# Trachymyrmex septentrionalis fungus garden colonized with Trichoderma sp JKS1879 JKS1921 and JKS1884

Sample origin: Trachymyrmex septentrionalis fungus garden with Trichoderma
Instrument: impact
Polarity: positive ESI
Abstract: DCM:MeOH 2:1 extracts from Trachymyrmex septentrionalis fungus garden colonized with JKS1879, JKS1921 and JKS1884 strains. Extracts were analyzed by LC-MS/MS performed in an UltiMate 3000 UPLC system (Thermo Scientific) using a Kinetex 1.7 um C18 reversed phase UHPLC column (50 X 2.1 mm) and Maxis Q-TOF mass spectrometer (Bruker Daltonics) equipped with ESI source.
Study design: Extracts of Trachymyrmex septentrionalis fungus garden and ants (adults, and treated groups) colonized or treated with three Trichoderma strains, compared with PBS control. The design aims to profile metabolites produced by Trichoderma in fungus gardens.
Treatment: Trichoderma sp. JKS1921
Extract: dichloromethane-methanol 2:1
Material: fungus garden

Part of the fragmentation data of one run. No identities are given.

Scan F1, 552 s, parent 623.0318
289.9427 = 79
331.9541 = 130
351.9590 = 82
393.9693 = 206
413.9767 = 100
415.9722 = 145
455.9854 = 192
475.9930 = 222
477.9874 = 385
540.0053 = 999
541.0079 = 118
558.0154 = 329
620.7081 = 119
623.0333 = 982

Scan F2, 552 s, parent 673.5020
209.1155 = 197
223.1289 = 191
247.1287 = 152
267.1174 = 149
277.2149 = 141
335.2180 = 183
433.2892 = 410
543.3614 = 132
544.4067 = 383
545.3987 = 131
585.4105 = 999
586.4164 = 309
655.4960 = 204
673.4995 = 251

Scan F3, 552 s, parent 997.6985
445.2533 = 346
629.3697 = 547
630.3735 = 300
669.3931 = 405
757.4853 = 404
763.4706 = 363
781.4871 = 999
782.4896 = 364
851.5654 = 462
869.5819 = 419
909.6116 = 622
910.6067 = 388
911.6241 = 335
997.6984 = 781

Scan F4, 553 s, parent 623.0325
331.9545 = 140
351.9609 = 121
393.9703 = 284
413.9751 = 166
415.9695 = 165
455.9863 = 219
457.9797 = 82
475.9920 = 226
477.9894 = 426
540.0064 = 999
541.0088 = 124
558.0147 = 371
620.7057 = 202
623.0324 = 898

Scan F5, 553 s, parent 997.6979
445.2534 = 456
629.3721 = 716
645.3798 = 447
669.3931 = 846
685.4624 = 466
729.4571 = 420
739.4757 = 475
757.4904 = 999
781.4962 = 700
869.5844 = 669
870.5793 = 453
909.6116 = 769
910.6062 = 619
997.6980 = 616

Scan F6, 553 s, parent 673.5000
207.0982 = 322
281.1350 = 153
335.1814 = 104
339.2852 = 201
340.2990 = 111
391.2484 = 109
421.2778 = 89
433.2859 = 177
505.3508 = 121
544.4011 = 168
545.3782 = 999
546.3815 = 418
585.4129 = 403
586.4164 = 161

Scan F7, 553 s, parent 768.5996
184.0745 = 307
236.1504 = 563
456.3648 = 166
474.3801 = 999
475.3812 = 255
512.3600 = 299
554.4055 = 122
639.5087 = 105
680.5100 = 138
734.5948 = 690
735.5994 = 203
750.5886 = 517
751.5903 = 299
752.6025 = 102

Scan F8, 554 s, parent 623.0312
331.9556 = 123
351.9597 = 76
393.9698 = 229
413.9787 = 101
415.9721 = 117
455.9886 = 187
457.9814 = 73
475.9930 = 234
477.9901 = 375
540.0063 = 999
541.0079 = 122
558.0159 = 349
620.7082 = 207
623.0327 = 977

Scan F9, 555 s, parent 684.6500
252.2693 = 94
264.2685 = 442
265.2533 = 171
270.2781 = 46
282.2784 = 999
283.2820 = 192
300.2902 = 374
301.2943 = 62
318.2978 = 49
384.3834 = 70
648.6268 = 98
649.6358 = 42
666.6399 = 312
667.6418 = 136

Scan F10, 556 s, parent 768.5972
144.1065 = 92
184.0750 = 295
236.1502 = 719
456.3682 = 130
474.3788 = 999
475.3810 = 254
512.3570 = 208
680.5172 = 127
732.5771 = 93
734.5950 = 458
735.5991 = 265
750.5880 = 532
751.5923 = 311
752.5943 = 145

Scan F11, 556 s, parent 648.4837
190.1255 = 481
193.0514 = 233
211.0613 = 519
229.0716 = 699
245.1152 = 362
286.1429 = 999
287.1460 = 443
304.1534 = 696
313.2758 = 258
322.1677 = 354
350.1562 = 254
519.3658 = 548
535.3240 = 334
559.3997 = 294

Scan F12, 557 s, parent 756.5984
121.1081 = 84
184.0743 = 323
193.0838 = 67
259.2402 = 250
275.2023 = 74
276.2691 = 999
277.2743 = 254
294.1353 = 69
300.2924 = 174
396.3456 = 188
558.5258 = 154
559.5265 = 97
576.5349 = 119
613.5676 = 98

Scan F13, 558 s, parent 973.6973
181.0511 = 327
195.0640 = 256
256.1273 = 241
353.1604 = 241
405.2213 = 288
453.2405 = 215
463.2616 = 238
629.3651 = 359
755.4842 = 262
783.5007 = 276
885.6028 = 999
886.6105 = 519
887.6196 = 257
973.6898 = 673

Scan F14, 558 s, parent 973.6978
335.2196 = 257
389.2318 = 220
405.2218 = 297
557.3460 = 223
605.3691 = 215
629.3648 = 464
687.4757 = 225
699.4427 = 388
717.4498 = 259
755.4723 = 245
843.5602 = 251
885.6111 = 862
886.6097 = 619
973.7031 = 999

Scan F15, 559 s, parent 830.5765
288.1602 = 74
306.1708 = 47
316.1565 = 80
332.1434 = 41
334.1658 = 216
352.1764 = 128
598.4102 = 39
658.4229 = 69
659.4316 = 42
719.4623 = 49
770.5541 = 190
771.5540 = 109
828.5615 = 53
830.5779 = 999

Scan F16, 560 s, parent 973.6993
589.3364 = 357
611.3510 = 301
629.3729 = 573
659.4500 = 320
687.4774 = 297
731.4667 = 332
741.4612 = 504
742.4684 = 324
755.4854 = 482
783.5009 = 504
843.5486 = 535
885.6124 = 980
886.6111 = 592
973.6997 = 999

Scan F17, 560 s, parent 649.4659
167.0771 = 68
195.0681 = 103
213.0762 = 726
214.0817 = 78
423.1988 = 94
425.2100 = 50
477.3177 = 151
535.3249 = 171
537.3409 = 230
538.3403 = 44
589.4427 = 214
590.4427 = 88
647.4460 = 340
649.4623 = 999

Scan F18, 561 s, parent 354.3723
352.3570 = 30
354.3764 = 999

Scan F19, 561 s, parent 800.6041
107.0915 = 285
109.1061 = 391
151.1156 = 210
159.1165 = 215
173.1206 = 194
184.0736 = 192
251.1809 = 241
253.1980 = 240
277.2171 = 545
377.3202 = 999
378.3235 = 597
393.3127 = 192
505.3567 = 328
800.6104 = 214

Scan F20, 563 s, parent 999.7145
282.1451 = 280
296.1959 = 630
300.1539 = 538
381.2499 = 412
413.2371 = 656
498.2925 = 999
499.2963 = 336
523.3232 = 336
608.3754 = 264
711.4047 = 444
874.6422 = 293
911.6270 = 509
912.6305 = 299
999.7153 = 234

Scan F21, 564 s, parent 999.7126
282.1466 = 352
296.1992 = 544
300.1552 = 462
381.2482 = 655
413.2384 = 764
498.2923 = 999
499.2991 = 278
629.3735 = 317
669.3973 = 350
685.4662 = 283
711.4058 = 496
911.6223 = 557
912.6323 = 337
999.7068 = 497

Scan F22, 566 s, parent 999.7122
296.1942 = 504
300.1559 = 435
381.2499 = 363
413.2400 = 722
498.2935 = 999
499.2871 = 301
557.3461 = 290
629.3702 = 288
711.4079 = 448
783.4987 = 297
784.5167 = 277
871.5936 = 538
911.6271 = 459
999.7101 = 495

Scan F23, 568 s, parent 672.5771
109.1067 = 141
211.0629 = 210
223.1331 = 237
224.1323 = 130
267.1149 = 124
313.2771 = 490
337.2714 = 170
339.2871 = 246
354.2722 = 143
420.2873 = 244
433.2958 = 188
467.3765 = 166
468.3720 = 157
545.3857 = 999

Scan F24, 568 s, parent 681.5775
125.0998 = 175
163.1195 = 104
190.1230 = 255
192.1390 = 124
193.1304 = 106
262.1063 = 473
263.1134 = 214
264.1236 = 999
265.1256 = 200
280.1162 = 321
282.1355 = 444
282.2803 = 137
507.3623 = 109
679.4805 = 101

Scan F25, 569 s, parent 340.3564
95.0882 = 12
96.0956 = 6
97.1069 = 14
98.1024 = 20
111.1203 = 8
126.1330 = 7
140.1472 = 8
182.1912 = 14
270.2819 = 6
294.3162 = 7
322.3444 = 123
323.3498 = 31
338.3414 = 8
340.3549 = 999

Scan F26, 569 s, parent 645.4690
109.1067 = 67
207.1008 = 122
211.0618 = 60
263.1304 = 103
313.2722 = 237
314.2772 = 57
333.2025 = 277
337.2748 = 168
389.2301 = 137
407.2701 = 84
519.3644 = 999
559.3989 = 72
575.4986 = 58
645.4675 = 275

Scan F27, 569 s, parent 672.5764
109.1048 = 39
149.1339 = 41
153.0563 = 41
207.0976 = 129
263.1272 = 125
313.2730 = 36
333.2018 = 45
337.2664 = 76
339.2883 = 171
420.2864 = 41
433.2837 = 39
545.3784 = 999
546.3834 = 158
657.5002 = 42

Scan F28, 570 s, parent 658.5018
225.0771 = 32
322.1243 = 31
339.2944 = 14
397.2946 = 16
434.2485 = 58
435.2511 = 38
504.3640 = 12
544.3655 = 21
546.3068 = 15
546.3763 = 352
547.3815 = 83
548.3932 = 20
656.4923 = 42
658.5010 = 999

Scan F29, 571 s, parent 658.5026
99.0416 = 13
131.0894 = 13
173.1213 = 17
225.0798 = 31
227.0851 = 16
322.1270 = 36
329.2136 = 13
432.2302 = 13
434.2488 = 99
546.2983 = 17
546.3765 = 319
547.3774 = 102
656.4913 = 65
658.5002 = 999

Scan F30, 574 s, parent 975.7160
381.2210 = 203
405.2229 = 251
519.3182 = 188
565.3289 = 173
589.3361 = 306
659.4474 = 242
687.4733 = 272
703.4973 = 217
725.4867 = 171
743.4744 = 223
813.5826 = 280
845.5753 = 639
973.6823 = 473
975.7075 = 999

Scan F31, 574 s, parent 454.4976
282.3145 = 62
300.3252 = 999
301.3292 = 180
452.5162 = 174

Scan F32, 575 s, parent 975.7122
405.2325 = 155
589.3371 = 999
590.3337 = 143
659.4468 = 136
687.4935 = 191
702.4747 = 139
743.4688 = 236
744.4784 = 145
745.4884 = 133
827.5945 = 245
845.5793 = 527
846.5775 = 360
873.6034 = 288
975.7143 = 745

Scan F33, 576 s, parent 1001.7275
181.0505 = 353
265.1377 = 286
281.1347 = 265
300.1566 = 455
413.2388 = 411
433.2495 = 256
437.2448 = 256
512.3060 = 672
641.4070 = 278
741.4962 = 340
833.5706 = 328
913.6418 = 999
914.6428 = 430
1001.7242 = 629

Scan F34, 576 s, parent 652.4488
121.1043 = 110
173.1205 = 98
383.1559 = 105
439.2020 = 566
440.2046 = 276
495.2666 = 999
496.2612 = 472
497.2703 = 125
519.3662 = 203
551.3278 = 596
552.3301 = 148
607.3868 = 219
608.3872 = 98
650.6683 = 91

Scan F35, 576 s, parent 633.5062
231.2161 = 71
261.2239 = 90
313.2740 = 137
319.2127 = 103
321.2447 = 243
326.3814 = 78
354.3963 = 64
375.2464 = 88
377.2677 = 183
378.2658 = 69
630.3617 = 65
631.3781 = 134
631.4845 = 362
633.5046 = 999

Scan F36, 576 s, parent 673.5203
121.1058 = 73
177.0898 = 999
178.0920 = 58
193.1196 = 289
265.1734 = 163
266.1811 = 77
337.2331 = 348
338.2363 = 120
409.2807 = 48
426.3158 = 47
497.3890 = 74
545.3724 = 65
547.3952 = 70
629.3738 = 56

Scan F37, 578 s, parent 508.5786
256.2637 = 43
256.2964 = 22
257.2596 = 11
270.3112 = 9
284.2957 = 23
284.3235 = 20
285.3351 = 13
338.3354 = 13
338.3765 = 49
339.3814 = 10
356.3888 = 384
357.3896 = 64
506.5697 = 22
508.5797 = 999

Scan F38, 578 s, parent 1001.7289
405.2258 = 265
413.2330 = 300
512.3067 = 239
629.3693 = 396
687.4765 = 300
699.4503 = 268
717.4577 = 304
783.5036 = 443
784.5082 = 237
871.5872 = 380
872.5958 = 253
913.6368 = 999
914.6436 = 572
1001.7249 = 599

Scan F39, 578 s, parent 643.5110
101.0797 = 29
137.9729 = 28
177.0895 = 999
178.0727 = 31
178.0944 = 93
179.1077 = 58
193.1206 = 411
249.1419 = 30
337.2320 = 320
338.2437 = 55
353.2658 = 69
354.2682 = 32
355.2552 = 41
497.3829 = 152

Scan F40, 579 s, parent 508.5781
254.2501 = 14
256.2658 = 58
256.2997 = 19
257.2658 = 15
284.2886 = 27
284.3348 = 18
338.3759 = 38
352.3580 = 7
356.3886 = 337
357.3913 = 51
492.5489 = 8
506.5728 = 7
508.5769 = 999

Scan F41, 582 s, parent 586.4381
306.1282 = 59
362.1884 = 168
363.1925 = 63
418.2489 = 453
419.2560 = 96
420.2579 = 37
474.3119 = 999
475.3157 = 255
476.3222 = 79
530.3705 = 320
531.3797 = 138
532.3759 = 35
558.0126 = 56
586.4413 = 170

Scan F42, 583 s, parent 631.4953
362.1791 = 61
398.2888 = 21
418.2486 = 260
419.2571 = 114
474.2406 = 27
474.3118 = 999
475.3175 = 265
476.3222 = 68
530.3745 = 727
531.3779 = 241
532.3986 = 35
586.4374 = 322
587.4429 = 104
588.4468 = 46

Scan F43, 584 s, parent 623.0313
289.9460 = 100
351.9600 = 125
393.9688 = 252
395.9713 = 95
413.9734 = 155
415.9681 = 178
455.9877 = 155
475.9930 = 185
477.9863 = 384
540.0032 = 943
541.0108 = 124
558.0145 = 331
620.7035 = 399
623.0307 = 999

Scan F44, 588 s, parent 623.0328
289.9395 = 79
331.9548 = 141
393.9655 = 166
413.9747 = 123
415.9729 = 131
455.9885 = 143
475.9983 = 206
477.9876 = 487
478.9774 = 93
540.0056 = 833
541.0139 = 121
558.0153 = 292
620.7018 = 389
623.0309 = 999

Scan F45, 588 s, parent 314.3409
100.1182 = 49
142.1592 = 79
184.2140 = 24
198.2282 = 40
212.2398 = 64
226.2554 = 189
244.2613 = 65
254.2838 = 84
255.2923 = 51
268.2949 = 62
269.2993 = 33
282.3147 = 999
283.3197 = 278
314.3438 = 173

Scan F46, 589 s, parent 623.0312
331.9491 = 84
351.9557 = 93
393.9708 = 234
413.9706 = 186
415.9725 = 130
455.9846 = 149
457.9807 = 77
475.9927 = 199
477.9884 = 491
540.0062 = 999
541.0159 = 135
558.0159 = 307
620.7057 = 302
623.0296 = 944

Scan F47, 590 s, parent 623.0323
289.9443 = 91
331.9536 = 124
373.9628 = 62
393.9683 = 224
413.9760 = 99
415.9709 = 94
455.9871 = 158
475.9944 = 155
477.9886 = 393
540.0073 = 999
541.0048 = 93
558.0168 = 339
620.7097 = 345
623.0319 = 953

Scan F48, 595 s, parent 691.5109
175.0959 = 22
279.2387 = 23
449.2587 = 31
465.2006 = 26
465.2390 = 38
467.2589 = 86
467.3633 = 22
468.2607 = 29
577.3755 = 83
578.3721 = 49
579.3876 = 168
580.3868 = 100
689.4974 = 277
691.5097 = 999

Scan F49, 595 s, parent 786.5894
184.0754 = 915
185.0767 = 57
195.1035 = 50
258.1167 = 35
491.3633 = 35
493.3911 = 40
568.4378 = 38
659.4495 = 39
672.4489 = 51
674.4544 = 117
675.4692 = 51
769.5953 = 37
784.5833 = 168
786.5859 = 999

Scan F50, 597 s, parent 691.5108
173.0990 = 30
174.0979 = 34
175.1181 = 39
335.1082 = 28
393.3183 = 30
465.2339 = 63
466.2642 = 38
467.2513 = 41
577.3719 = 125
578.3660 = 100
579.3856 = 231
580.3866 = 84
689.4984 = 539
691.5117 = 999

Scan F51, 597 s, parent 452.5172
109.1099 = 14
114.0815 = 15
200.2397 = 41
201.2412 = 15
256.3083 = 16
282.3149 = 65
283.3149 = 13
284.3280 = 28
285.3325 = 30
300.3257 = 553
301.3307 = 82
328.3652 = 15
356.3963 = 28
452.5164 = 999

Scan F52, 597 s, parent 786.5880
124.0950 = 66
145.1096 = 37
147.1192 = 40
184.0752 = 999
185.0742 = 35
201.1649 = 38
415.3193 = 35
490.3560 = 33
562.3329 = 54
672.4374 = 35
673.4388 = 37
674.4615 = 67
784.5671 = 222
786.5861 = 843

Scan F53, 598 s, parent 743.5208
247.1346 = 199
317.2084 = 215
335.2172 = 546
377.3165 = 480
431.2925 = 689
432.2957 = 205
433.3070 = 999
490.3026 = 333
497.2801 = 212
503.3123 = 234
655.4324 = 624
656.4442 = 234
657.4422 = 234
743.5258 = 199

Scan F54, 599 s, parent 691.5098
209.1194 = 50
335.1130 = 46
353.1289 = 59
465.2428 = 136
466.2512 = 62
467.2586 = 89
535.2944 = 48
577.3705 = 421
578.3664 = 109
579.3841 = 226
580.4020 = 77
592.3582 = 38
689.4979 = 730
691.5103 = 999

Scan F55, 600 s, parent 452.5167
95.0929 = 14
121.1052 = 12
157.0160 = 12
181.0804 = 13
200.2359 = 26
282.3173 = 35
283.3215 = 14
284.3367 = 33
300.3250 = 352
301.3341 = 51
339.3805 = 17
356.3828 = 30
409.4229 = 15
452.5166 = 999

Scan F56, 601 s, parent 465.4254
109.1077 = 26
114.1002 = 21
166.1609 = 22
177.1134 = 22
183.1715 = 26
212.2343 = 21
284.3294 = 23
296.3167 = 25
297.2383 = 21
338.3721 = 34
356.3895 = 28
403.2094 = 26
424.4457 = 22
465.4258 = 999

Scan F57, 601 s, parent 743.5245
207.1036 = 213
335.2166 = 228
377.3158 = 509
378.3092 = 201
431.2881 = 902
432.2968 = 454
433.3023 = 882
434.3031 = 261
503.3106 = 365
614.4327 = 555
615.3976 = 999
616.4006 = 550
617.4135 = 673
655.4237 = 282

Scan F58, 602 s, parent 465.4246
128.1095 = 36
156.1023 = 34
156.1796 = 61
183.1555 = 45
228.2406 = 43
284.3271 = 62
296.3297 = 50
338.3737 = 72
340.3834 = 45
356.3886 = 53
385.3132 = 48
450.4478 = 35
462.4703 = 38
465.4265 = 999

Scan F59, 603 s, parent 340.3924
123.0840 = 36
183.0616 = 31
338.3770 = 87
340.3918 = 999

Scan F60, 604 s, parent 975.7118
337.1612 = 190
461.3595 = 183
479.3657 = 159
501.3593 = 146
533.3854 = 156
661.4594 = 234
787.5677 = 159
801.5840 = 167
815.5975 = 289
828.5580 = 144
845.5832 = 219
846.5743 = 159
887.6241 = 156
975.7161 = 999
